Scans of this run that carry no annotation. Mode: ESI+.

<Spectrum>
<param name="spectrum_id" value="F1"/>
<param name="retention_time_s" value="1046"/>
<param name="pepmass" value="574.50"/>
<mass_to_charge>570.355 466.297 496.340 571.360 339.290 561.356 563.304 464.284 184.073 467.301 558.293 497.340 559.311 543.223 518.317 562.325 564.314 552.345 534.314 565.210 572.384 340.291 553.327 565.368 341.286 567.330 459.245 535.292</mass_to_charge>
<rel_int>100 69 67 47 43 36 34 32 27 25 23 21 20 19 18 18 17 16 14 14 14 13 12 11 11 11 11 10</rel_int>
</Spectrum>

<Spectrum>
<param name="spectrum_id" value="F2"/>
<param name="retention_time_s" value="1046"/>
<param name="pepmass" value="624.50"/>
<mass_to_charge>616.178 617.180 610.181 534.294 355.069 618.180 612.195 611.190 614.174 557.163 339.287 558.164 535.298 608.320 356.071 615.185 620.414 581.312 504.260 475.224 281.052 505.255 613.178 221.084 544.215</mass_to_charge>
<rel_int>100 41 32 28 16 13 12 12 11 10 9 8 7 6 6 6 5 5 5 5 5 4 4 4 4</rel_int>
</Spectrum>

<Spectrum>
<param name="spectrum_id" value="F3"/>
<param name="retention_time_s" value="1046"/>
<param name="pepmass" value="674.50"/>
<mass_to_charge>616.174 534.292 654.125 617.176 535.295 618.193 655.126 672.153 661.286 585.369 610.128 429.090 518.320 663.406 652.160 561.374 184.072 638.161 652.360 489.306 227.199 667.440 614.172 329.150 667.307 657.384 599.334 341.016</mass_to_charge>
<rel_int>100 53 39 37 20 14 14 14 13 12 11 11 10 10 10 10 8 8 8 8 7 7 7 7 7 7 7 7</rel_int>
</Spectrum>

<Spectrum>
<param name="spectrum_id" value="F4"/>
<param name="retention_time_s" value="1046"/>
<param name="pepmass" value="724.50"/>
<mass_to_charge>534.292 713.237 636.443 184.071 425.376 479.322 518.323 616.168 535.296 715.250 701.141 655.148 475.227 708.395 718.477 722.117 721.422 720.467 722.364 714.224 701.365 702.197 709.414 724.497 702.401 585.367 704.472 705.453</mass_to_charge>
<rel_int>100 55 49 46 46 44 37 36 34 33 31 31 30 30 28 28 27 27 27 24 23 22 21 20 20 20 19 19</rel_int>
</Spectrum>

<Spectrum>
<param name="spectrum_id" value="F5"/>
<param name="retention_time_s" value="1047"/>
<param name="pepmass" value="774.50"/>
<mass_to_charge>534.290 184.071 758.222 535.289 616.179 754.479 753.474 759.199 770.535 767.579 762.500 757.561 760.245 769.578 475.214 657.367 759.255 518.317 768.493 756.462 530.210 769.437 617.177 766.409 751.501 756.541 755.470 761.374</mass_to_charge>
<rel_int>100 40 32 30 25 24 23 21 21 21 17 17 16 15 13 13 13 13 12 12 12 12 11 11 11 11 10 10</rel_int>
</Spectrum>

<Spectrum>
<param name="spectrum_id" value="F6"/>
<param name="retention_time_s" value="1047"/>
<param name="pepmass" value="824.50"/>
<mass_to_charge>534.294 518.320 535.294 519.324 806.565 807.574 818.348 536.294 475.220 820.521 819.356 817.452 804.526 616.181 184.073 816.459 822.404 818.489 459.243 812.501 617.188 610.134 819.483 808.427 496.346 537.298 805.582 551.505</mass_to_charge>
<rel_int>100 80 30 25 23 22 18 14 13 9 8 7 7 6 6 6 5 5 5 5 5 5 4 4 4 4 4 4</rel_int>
</Spectrum>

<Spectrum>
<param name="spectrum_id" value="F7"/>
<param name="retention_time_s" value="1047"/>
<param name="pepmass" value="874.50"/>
<mass_to_charge>534.293 518.319 535.294 475.220 536.298 616.180 852.811 852.549 617.180 870.490 519.323 853.545 868.519 869.475 858.371 871.404 866.526 857.427 867.534 864.580 860.392 872.506 496.329 851.298 862.557 851.421 859.392 855.409</mass_to_charge>
<rel_int>100 48 38 13 13 13 12 10 9 9 9 9 9 8 8 8 8 8 8 8 8 7 7 7 6 6 6 6</rel_int>
</Spectrum>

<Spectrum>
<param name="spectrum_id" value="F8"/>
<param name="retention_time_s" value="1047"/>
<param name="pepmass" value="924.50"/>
<mass_to_charge>534.298 518.320 535.304 496.336 536.295 519.333 616.181 475.229 915.472 905.632 909.470 907.273 919.598 915.573 919.466 921.493 905.514 904.486 924.497 913.546 905.931 908.497 912.395 907.984 497.357</mass_to_charge>
<rel_int>100 36 27 15 10 10 9 9 6 6 5 5 5 5 5 5 5 5 5 5 4 4 4 4 4</rel_int>
</Spectrum>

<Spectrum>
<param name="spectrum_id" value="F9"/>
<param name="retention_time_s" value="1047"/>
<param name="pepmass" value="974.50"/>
<mass_to_charge>534.290 518.320 535.293 496.333 536.293 519.318 497.339 959.486 954.633 475.221 966.362 970.595 654.117 964.474 965.597 520.325 971.604 616.148 958.471</mass_to_charge>
<rel_int>100 51 37 28 15 13 9 8 7 7 6 5 5 4 4 4 4 4 4</rel_int>
</Spectrum>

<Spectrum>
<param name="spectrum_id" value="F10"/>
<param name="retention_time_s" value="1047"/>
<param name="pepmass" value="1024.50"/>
<mass_to_charge>534.292 535.291 518.315 1013.652 536.295 1014.651 496.340 519.326 616.179 475.221 1018.336 104.106 1021.519 1015.665 617.171 1002.568 1018.596 1012.615 1004.799 1015.518 1010.542</mass_to_charge>
<rel_int>100 33 30 28 12 12 8 7 7 6 6 6 5 5 5 5 5 5 5 4 4</rel_int>
</Spectrum>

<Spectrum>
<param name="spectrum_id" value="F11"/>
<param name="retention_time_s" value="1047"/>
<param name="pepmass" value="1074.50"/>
<mass_to_charge>534.293 535.295 518.319 496.339 536.293 1053.593 1068.771 1061.594 1064.561 1054.567 1062.619 519.321 1066.668 1071.480 1056.573 1062.472 616.170 1070.451 1056.310 1052.570 1063.859 1055.587 497.337 1063.556 537.302 1069.801 1065.523 1052.373</mass_to_charge>
<rel_int>100 29 21 17 12 10 9 9 8 8 7 7 7 7 6 6 6 6 5 5 5 5 5 4 4 4 4 4</rel_int>
</Spectrum>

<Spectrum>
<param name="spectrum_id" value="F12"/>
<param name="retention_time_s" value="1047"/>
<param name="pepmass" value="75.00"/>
<mass_to_charge>59.049 69.043 60.051 61.028 72.080 53.003 53.038 60.081 72.045 70.066</mass_to_charge>
<rel_int>100 22 11 10 9 9 5 5 4 4</rel_int>
</Spectrum>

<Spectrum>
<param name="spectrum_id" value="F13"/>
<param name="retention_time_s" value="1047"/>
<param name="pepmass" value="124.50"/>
<mass_to_charge>118.086 58.065 59.050 65.039 73.066 72.080 59.073 108.080 77.038 121.029 120.079 119.088 89.058 122.096 79.053 109.009 117.093 58.029 61.064 114.093 109.083 67.054 70.065 92.048 116.069 100.076 66.044 93.060</mass_to_charge>
<rel_int>100 58 30 20 18 14 12 10 10 9 8 8 7 7 7 7 6 6 6 6 6 5 5 5 5 5 5 5</rel_int>
</Spectrum>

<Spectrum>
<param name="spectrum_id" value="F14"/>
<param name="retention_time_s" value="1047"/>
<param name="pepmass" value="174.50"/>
<mass_to_charge>158.151 149.022 158.095 162.112 135.042 102.091 73.063 163.036 153.095 157.085 105.066 155.104 107.078 130.071 161.095 128.058 103.054 164.138 151.108 159.157 167.111 152.139 159.108 95.084 79.053 172.111 150.024 135.097</mass_to_charge>
<rel_int>100 42 42 38 30 22 21 20 20 18 16 16 14 14 14 13 13 13 13 13 12 12 12 12 12 12 12 11</rel_int>
</Spectrum>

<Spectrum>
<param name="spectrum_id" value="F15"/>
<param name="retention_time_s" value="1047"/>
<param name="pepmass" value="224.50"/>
<mass_to_charge>205.158 149.022 220.179 219.173 159.065 91.051 206.165 177.128 217.107 145.101 165.056 203.144 141.001 77.038 217.156 222.110 93.067 73.065 161.093 133.099 166.056 155.070 121.062 55.054 173.079 99.005 119.085 57.069</mass_to_charge>
<rel_int>100 86 52 46 38 34 31 31 30 30 28 27 27 27 26 26 24 24 24 23 22 22 22 22 22 22 19 19</rel_int>
</Spectrum>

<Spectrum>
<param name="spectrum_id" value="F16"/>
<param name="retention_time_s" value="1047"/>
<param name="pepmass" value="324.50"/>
<mass_to_charge>304.302 305.304 212.236 91.054 277.217 293.212 295.225 312.324 58.065 306.305 278.218 320.293 135.117 291.252</mass_to_charge>
<rel_int>100 34 20 18 17 13 13 6 5 5 5 5 4 4</rel_int>
</Spectrum>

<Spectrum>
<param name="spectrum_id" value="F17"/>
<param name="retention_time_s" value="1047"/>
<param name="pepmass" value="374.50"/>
<mass_to_charge>149.023 296.293 85.028 351.201 105.069 365.277 345.254 369.165 367.239 327.242 353.255 339.249 282.285 129.056 371.245 368.206 353.189 350.314 366.294 365.154 355.075 361.227 351.288 363.256 364.257 342.092 249.106 372.303</mass_to_charge>
<rel_int>100 86 62 49 47 46 39 34 33 33 31 31 27 27 26 26 26 26 26 25 24 23 22 22 22 21 21 21</rel_int>
</Spectrum>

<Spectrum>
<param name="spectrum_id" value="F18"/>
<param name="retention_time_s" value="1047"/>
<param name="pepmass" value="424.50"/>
<mass_to_charge>422.324 405.147 397.307 105.068 407.129 415.313 398.309 407.275 403.197 383.258 199.151 419.318 355.268 408.318 401.259 411.279 179.104 377.263 327.253 149.022 403.304 113.058 367.268 406.278 365.254 389.274 409.182 185.116</mass_to_charge>
<rel_int>100 57 47 46 46 38 37 31 30 30 27 27 26 26 25 25 24 24 23 22 22 22 21 21 20 20 20 20</rel_int>
</Spectrum>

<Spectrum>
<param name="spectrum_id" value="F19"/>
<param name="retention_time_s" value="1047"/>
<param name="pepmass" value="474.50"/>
<mass_to_charge>184.071 104.105 185.075 313.272 124.998 258.108 86.095 419.255 314.274 105.109 166.062 454.286 186.076</mass_to_charge>
<rel_int>100 37 24 17 9 7 6 5 5 4 4 4 4</rel_int>
</Spectrum>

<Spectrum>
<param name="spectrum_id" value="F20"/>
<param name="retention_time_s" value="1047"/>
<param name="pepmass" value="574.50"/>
<mass_to_charge>496.340 570.357 466.298 571.350 339.288 464.276 497.342 184.073 518.320 563.317 467.303 559.307 534.300 543.224 553.333 558.295 561.387 104.107 519.325 478.318 562.330 560.327 459.249 561.325 552.354 569.315 572.361 564.325</mass_to_charge>
<rel_int>100 76 72 43 39 37 36 35 33 31 26 21 20 19 17 16 16 14 13 13 13 12 12 11 11 10 9 9</rel_int>
</Spectrum>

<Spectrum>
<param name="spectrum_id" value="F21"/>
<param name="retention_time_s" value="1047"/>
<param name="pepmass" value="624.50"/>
<mass_to_charge>616.177 534.294 617.182 610.184 535.296 355.069 618.183 611.191 557.165 612.173 608.230 614.184 475.224 536.294 518.320 608.312 496.335 221.083 613.185 615.186 619.176 609.318 356.069 620.427 339.288</mass_to_charge>
<rel_int>100 52 41 20 15 14 12 11 10 9 8 7 7 7 7 5 5 5 5 5 5 5 4 4 4</rel_int>
</Spectrum>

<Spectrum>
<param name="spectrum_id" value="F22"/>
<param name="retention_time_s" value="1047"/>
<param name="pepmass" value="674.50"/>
<mass_to_charge>616.174 534.291 617.182 654.126 661.274 535.292 475.216 329.146 658.391 656.341 610.146 655.137 536.295 618.174 664.417 429.085 672.141 543.218 671.362 651.363 666.184 518.320 662.290 585.377 672.475 658.262 341.020 544.203</mass_to_charge>
<rel_int>100 76 41 22 17 15 13 12 12 12 11 11 11 11 11 11 10 10 10 9 9 8 8 8 8 8 7 7</rel_int>
</Spectrum>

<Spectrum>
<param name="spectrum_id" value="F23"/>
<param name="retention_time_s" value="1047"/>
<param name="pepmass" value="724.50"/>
<mass_to_charge>534.290 655.136 535.298 184.071 721.292 701.138 616.169 479.314 707.397 718.435 719.462 636.439 701.380 713.223 708.396 518.318 536.297 722.409 656.129 585.364 425.379 475.221 719.275 712.405 705.531 530.208 721.468 719.380</mass_to_charge>
<rel_int>100 27 26 21 20 18 16 16 15 15 14 14 14 14 14 12 12 11 11 11 10 10 10 10 9 9 9 9</rel_int>
</Spectrum>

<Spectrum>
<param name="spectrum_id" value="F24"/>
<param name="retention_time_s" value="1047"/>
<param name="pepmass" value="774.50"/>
<mass_to_charge>534.293 184.073 518.315 535.295 753.475 475.218 759.198 756.551 758.210 763.471 754.475 657.381 762.457 616.173 757.552 752.143 770.519 771.448 760.215 760.060 758.089 752.497 767.333 537.287 751.472 617.179 536.305 519.313</mass_to_charge>
<rel_int>100 24 21 21 21 17 17 14 12 12 12 11 11 10 9 9 9 9 9 8 8 7 7 7 7 7 6 6</rel_int>
</Spectrum>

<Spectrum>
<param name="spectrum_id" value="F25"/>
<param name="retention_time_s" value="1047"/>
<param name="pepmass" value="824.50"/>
<mass_to_charge>534.295 518.321 535.300 519.328 536.296 806.574 818.353 475.217 807.575 459.248 820.510 520.327</mass_to_charge>
<rel_int>100 86 32 31 15 10 8 8 6 6 5 5</rel_int>
</Spectrum>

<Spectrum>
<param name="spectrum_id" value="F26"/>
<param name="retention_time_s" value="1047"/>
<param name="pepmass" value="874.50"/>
<mass_to_charge>534.295 518.323 535.301 519.318 536.295 496.344 475.224 868.485 869.516 860.361 617.173 851.792 616.188</mass_to_charge>
<rel_int>100 47 30 13 13 10 8 8 6 6 5 4 4</rel_int>
</Spectrum>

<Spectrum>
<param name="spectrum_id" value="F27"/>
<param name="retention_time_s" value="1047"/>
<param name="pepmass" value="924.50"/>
<mass_to_charge>534.294 518.320 535.298 496.341 536.291 519.330 901.475 906.263 616.173 917.555 909.557 497.339 911.455 902.426 918.437 906.454</mass_to_charge>
<rel_int>100 35 28 14 14 11 9 7 6 6 5 5 4 4 4 4</rel_int>
</Spectrum>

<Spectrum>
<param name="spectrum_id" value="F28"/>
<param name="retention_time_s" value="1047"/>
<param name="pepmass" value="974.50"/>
<mass_to_charge>534.291 518.319 496.337 535.295 497.341 536.296 519.320 971.631 961.429 475.215 956.532 966.377 972.588 968.556</mass_to_charge>
<rel_int>100 51 51 36 22 17 16 7 6 5 5 5 4 4</rel_int>
</Spectrum>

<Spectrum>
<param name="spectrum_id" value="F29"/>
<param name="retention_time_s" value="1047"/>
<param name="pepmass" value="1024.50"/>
<mass_to_charge>534.293 1013.647 1014.647 535.296 518.318 1015.660 519.318 536.294 496.336 1016.665 1012.636 1006.614 475.217 1020.666</mass_to_charge>
<rel_int>100 70 47 33 33 19 13 12 7 5 4 4 4 4</rel_int>
</Spectrum>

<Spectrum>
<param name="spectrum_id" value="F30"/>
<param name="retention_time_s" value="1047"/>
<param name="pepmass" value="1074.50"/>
<mass_to_charge>534.296 535.298 518.320 496.341 536.294 1065.682 1058.646 1070.704 1072.706 497.343 1071.635 519.324 1066.671 1055.610 1060.687 616.187 1063.694</mass_to_charge>
<rel_int>100 30 25 20 14 8 7 7 6 5 5 5 5 4 4 4 4</rel_int>
</Spectrum>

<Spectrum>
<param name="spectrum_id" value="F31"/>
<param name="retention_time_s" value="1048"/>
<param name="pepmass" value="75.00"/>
<mass_to_charge>59.049 69.043 53.001 60.053 70.065 53.039 61.041 60.080 72.081 51.023</mass_to_charge>
<rel_int>100 21 13 13 7 7 6 5 5 4</rel_int>
</Spectrum>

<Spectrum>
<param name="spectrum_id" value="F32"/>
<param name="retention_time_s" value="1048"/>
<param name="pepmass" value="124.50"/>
<mass_to_charge>118.086 58.066 59.049 59.071 65.039 73.065 121.032 77.038 72.081 122.093 115.052 103.055 120.081 119.090 114.095 109.009 70.065 91.055 78.031 108.084 93.057 79.056 106.068 117.059 94.036</mass_to_charge>
<rel_int>100 61 25 24 21 19 13 11 10 9 9 8 8 8 7 6 6 6 6 6 5 5 5 5 4</rel_int>
</Spectrum>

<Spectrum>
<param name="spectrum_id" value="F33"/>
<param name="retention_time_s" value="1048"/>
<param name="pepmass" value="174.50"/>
<mass_to_charge>158.152 105.067 135.041 149.023 170.097 162.114 163.041 77.037 73.063 91.052 107.046 135.100 171.144 121.028 156.085 133.066 65.037 128.060 93.064 55.054 59.047 117.060 92.050 161.100 102.091 141.074 163.122 130.065</mass_to_charge>
<rel_int>100 41 40 39 39 35 32 32 29 27 26 25 23 20 20 20 19 19 18 17 17 17 16 16 15 15 15 15</rel_int>
</Spectrum>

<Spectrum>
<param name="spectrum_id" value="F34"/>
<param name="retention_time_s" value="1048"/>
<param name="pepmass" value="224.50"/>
<mass_to_charge>205.154 149.022 220.180 129.069 177.126 165.054 159.061 93.067 73.063 91.052 77.037 207.165 203.139 145.099 109.100 79.053 57.068 69.069 222.108 219.175 95.084 55.053 81.069 119.085 107.081 206.158 117.069 143.082</mass_to_charge>
<rel_int>100 82 40 33 32 31 30 30 28 27 25 25 23 23 22 21 21 20 20 20 18 18 17 17 17 16 16 16</rel_int>
</Spectrum>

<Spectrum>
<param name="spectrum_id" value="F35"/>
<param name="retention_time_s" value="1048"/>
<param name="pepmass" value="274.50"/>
<mass_to_charge>149.023 256.300 150.026 223.132 205.086 121.028 57.069 193.118 257.302</mass_to_charge>
<rel_int>100 21 10 8 7 5 4 4 4</rel_int>
</Spectrum>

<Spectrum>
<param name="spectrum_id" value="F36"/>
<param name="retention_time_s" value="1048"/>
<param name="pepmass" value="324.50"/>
<mass_to_charge>304.300 305.302 277.214 91.054 212.236 295.225 293.213 278.224 58.065 95.085 313.230 112.894 133.098 307.225 311.217 306.304 135.114 121.100 314.345 98.983</mass_to_charge>
<rel_int>100 30 28 23 19 12 12 8 6 5 5 5 5 5 5 5 4 4 4 4</rel_int>
</Spectrum>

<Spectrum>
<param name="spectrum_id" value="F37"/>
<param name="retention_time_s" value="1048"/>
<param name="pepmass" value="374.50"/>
<mass_to_charge>149.021 85.026 296.297 369.170 365.295 372.262 327.250 371.253 363.248 105.067 354.272 350.314 319.231 351.204 133.092 341.246 333.270 282.275 266.996 301.216 297.293 365.162 335.279 356.068 145.098 129.055 367.177 339.246</mass_to_charge>
<rel_int>100 76 72 55 51 49 49 47 45 40 38 34 33 32 31 27 27 26 26 26 25 25 24 24 24 24 24 24</rel_int>
</Spectrum>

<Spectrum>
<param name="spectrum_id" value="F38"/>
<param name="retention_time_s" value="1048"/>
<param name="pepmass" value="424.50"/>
<mass_to_charge>422.322 397.304 415.316 105.068 411.320 383.262 405.142 401.262 409.310 113.056 398.309 355.266 375.270 365.260 413.312 419.307 405.251 133.098 403.210 391.282 371.253 421.304 415.247 297.297 147.073 395.286 159.115 179.102</mass_to_charge>
<rel_int>100 71 56 31 31 30 29 28 28 27 27 25 23 22 21 20 19 19 19 19 19 18 18 18 18 18 17 17</rel_int>
</Spectrum>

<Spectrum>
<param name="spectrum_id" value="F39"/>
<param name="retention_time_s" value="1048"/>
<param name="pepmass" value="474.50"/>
<mass_to_charge>184.072 104.105 185.075 313.273 124.999 258.110 86.095 105.108 166.062 314.276 419.255</mass_to_charge>
<rel_int>100 29 18 17 8 7 6 5 5 4 4</rel_int>
</Spectrum>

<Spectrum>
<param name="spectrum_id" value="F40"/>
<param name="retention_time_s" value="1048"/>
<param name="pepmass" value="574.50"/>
<mass_to_charge>496.340 466.300 570.357 518.324 339.289 497.341 563.307 184.073 467.303 558.301 571.364 464.284 534.296 561.379 459.248 569.328 519.326 543.224 104.107 559.306 468.293 535.304 478.328 562.341 341.288 460.255 567.375 340.292</mass_to_charge>
<rel_int>100 69 56 41 40 33 32 29 26 26 25 24 20 16 15 15 14 13 13 13 12 11 11 9 9 8 8 8</rel_int>
</Spectrum>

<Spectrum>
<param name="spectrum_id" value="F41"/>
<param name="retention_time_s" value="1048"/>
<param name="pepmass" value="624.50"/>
<mass_to_charge>616.174 534.296 617.179 610.192 535.300 611.185 475.219 355.068 614.185 608.226 536.298 618.180 518.323 612.190 557.157 496.339 613.178 339.287 221.082 609.231 504.250 609.310 104.107 621.295 602.281 605.331 607.353 615.192</mass_to_charge>
<rel_int>100 76 42 26 26 16 15 14 14 13 12 11 11 9 7 6 6 6 6 6 5 5 5 5 5 4 4 4</rel_int>
</Spectrum>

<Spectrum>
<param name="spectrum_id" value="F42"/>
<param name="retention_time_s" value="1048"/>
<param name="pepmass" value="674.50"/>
<mass_to_charge>534.292 616.174 617.176 535.298 654.130 475.216 585.372 518.313 672.171 429.085 536.297 610.139 661.280 666.193 430.089 663.363 655.132 651.388 543.208 329.133 661.233 618.171 355.064 667.194 663.436 656.304 656.444 313.154</mass_to_charge>
<rel_int>100 80 44 29 24 21 13 11 10 10 10 10 10 9 8 8 8 8 8 8 8 8 7 7 7 7 7 7</rel_int>
</Spectrum>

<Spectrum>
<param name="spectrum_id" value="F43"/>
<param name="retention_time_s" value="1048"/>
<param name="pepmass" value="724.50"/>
<mass_to_charge>534.298 535.299 518.315 184.073 479.321 701.375 655.126 536.303 708.415 425.372 475.222 713.222 701.165 710.137 715.254 714.219 701.562 616.175 586.384 623.330 703.590 702.132 722.380 715.430 636.460 654.137 713.298 719.473</mass_to_charge>
<rel_int>100 32 32 21 20 17 17 14 14 14 13 12 11 11 11 10 10 10 9 9 9 9 9 9 8 8 8 8</rel_int>
</Spectrum>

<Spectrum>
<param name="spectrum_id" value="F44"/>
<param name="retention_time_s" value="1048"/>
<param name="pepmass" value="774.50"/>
<mass_to_charge>534.297 535.299 759.225 518.319 184.071 475.217 753.468 758.218 756.557 768.489 760.221 536.293 519.319 754.487 476.228 496.339 657.382 755.486 757.420 767.439 616.169 770.495 772.444 721.494 756.095 769.369 608.225 765.476</mass_to_charge>
<rel_int>100 30 26 24 21 18 17 16 14 12 12 11 11 10 10 9 9 8 8 8 7 7 7 7 6 6 6 6</rel_int>
</Spectrum>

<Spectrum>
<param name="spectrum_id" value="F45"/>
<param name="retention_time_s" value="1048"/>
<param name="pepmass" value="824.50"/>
<mass_to_charge>534.297 518.323 535.300 519.325 536.297 806.575 475.224 459.250 520.330 820.530 818.369 807.562</mass_to_charge>
<rel_int>100 94 37 31 14 8 7 6 6 5 5 4</rel_int>
</Spectrum>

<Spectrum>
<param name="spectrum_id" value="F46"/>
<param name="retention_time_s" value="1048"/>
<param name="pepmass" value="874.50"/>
<mass_to_charge>534.292 518.317 535.295 536.291 868.489 519.323 496.334 475.220 866.495 869.492 870.492 852.528</mass_to_charge>
<rel_int>100 46 31 14 14 13 10 6 6 5 4 4</rel_int>
</Spectrum>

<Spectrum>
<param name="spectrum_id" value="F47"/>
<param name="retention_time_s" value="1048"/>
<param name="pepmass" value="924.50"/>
<mass_to_charge>534.293 518.322 535.295 496.339 519.319 536.294 475.224 906.462 921.533 908.483 497.348 907.490</mass_to_charge>
<rel_int>100 47 32 22 17 12 6 5 5 5 5 4</rel_int>
</Spectrum>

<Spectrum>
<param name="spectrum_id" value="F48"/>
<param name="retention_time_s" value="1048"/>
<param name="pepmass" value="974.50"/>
<mass_to_charge>534.294 496.338 518.319 535.297 497.341 519.321 536.292 475.221 478.329 599.438</mass_to_charge>
<rel_int>100 56 46 30 28 14 13 5 5 4</rel_int>
</Spectrum>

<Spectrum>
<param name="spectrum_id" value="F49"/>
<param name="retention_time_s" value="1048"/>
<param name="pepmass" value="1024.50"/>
<mass_to_charge>534.296 1013.659 1014.655 535.297 518.320 1015.662 536.294 519.322 496.343 1016.662 475.220 1003.675</mass_to_charge>
<rel_int>100 74 44 31 29 20 18 8 7 7 5 5</rel_int>
</Spectrum>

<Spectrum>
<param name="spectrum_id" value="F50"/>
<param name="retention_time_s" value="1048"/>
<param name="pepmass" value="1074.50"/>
<mass_to_charge>534.297 535.298 518.320 496.337 536.294 475.223 519.328 497.340 1059.589 1063.583 1072.651 1057.748 1066.662 1058.551</mass_to_charge>
<rel_int>100 33 32 20 17 10 8 7 6 6 5 5 5 4</rel_int>
</Spectrum>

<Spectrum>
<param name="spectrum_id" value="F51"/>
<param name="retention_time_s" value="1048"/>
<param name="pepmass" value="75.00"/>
<mass_to_charge>59.048 61.028 69.042 72.080 53.002 70.064 60.049 58.030 60.078</mass_to_charge>
<rel_int>100 15 9 9 9 6 5 5 4</rel_int>
</Spectrum>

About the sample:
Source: Homo sapiens
Instrument: TripleTOF 5600+
Sample: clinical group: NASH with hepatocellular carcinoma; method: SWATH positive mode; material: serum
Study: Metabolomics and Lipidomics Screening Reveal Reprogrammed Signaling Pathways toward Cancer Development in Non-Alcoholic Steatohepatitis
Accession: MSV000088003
